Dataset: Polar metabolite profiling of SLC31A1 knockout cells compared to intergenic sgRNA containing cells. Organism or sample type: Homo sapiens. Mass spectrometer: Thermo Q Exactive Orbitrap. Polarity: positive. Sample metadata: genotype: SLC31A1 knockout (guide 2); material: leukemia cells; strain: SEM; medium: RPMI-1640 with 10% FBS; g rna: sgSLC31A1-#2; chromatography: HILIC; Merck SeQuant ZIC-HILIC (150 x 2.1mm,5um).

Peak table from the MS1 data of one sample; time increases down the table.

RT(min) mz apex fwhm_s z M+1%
2.33 244.118 1.1e5 27 - -
2.35 212.149 3.4e5 13 - -
2.37 73.076 9.0e5 5 - -
2.37 101.071 5.0e5 19 - -
2.37 156.077 3.2e5 14 - -
2.37 110.071 2.9e5 20 - -
2.37 170.092 2.8e5 10 - -
2.37 149.082 2.7e5 14 - -
2.37 169.108 2.4e5 10 - -
2.37 139.087 2.4e5 26 - -
2.37 141.066 2.3e5 15 - -
2.37 142.061 2.2e5 14 - -
2.37 213.087 2.1e5 12 - -
2.37 117.066 1.5e5 22 - -
2.37 681.481 1.0e5 84 - -
2.39 245.138 2.0e5 34 - -
2.41 155.118 1.3e5 27 - -
2.41 219.174 1.1e5 124 - -
2.43 124.076 3.1e5 15 - -
2.43 121.076 2.7e5 12 - -
2.43 214.107 1.5e5 20 - -
2.43 160.076 9.9e4 13 - -
2.44 154.050 4.0e5 14 - -
2.44 126.091 2.5e5 95 - -
2.44 197.081 1.9e5 10 - -
2.44 212.106 1.3e5 17 - -
2.44 218.081 1.2e5 10 - -
2.46 149.071 4.5e5 17 - -
2.46 169.133 1.8e5 23 - -
2.46 204.123 1.3e5 30 - -
2.46 456.944 1.1e5 19 - -
2.46 199.071 1.1e5 7 - -
2.48 198.053 8.8e5 10 - -
2.48 212.086 1.9e5 63 - -
2.48 195.076 1.7e5 20 - -
2.48 151.073 1.4e5 20 - -
2.48 177.066 9.6e4 15 - -
2.50 136.039 2.8e5 14 - -
2.54 138.091 7.9e5 14 1 11
2.54 162.055 5.0e5 13 - -
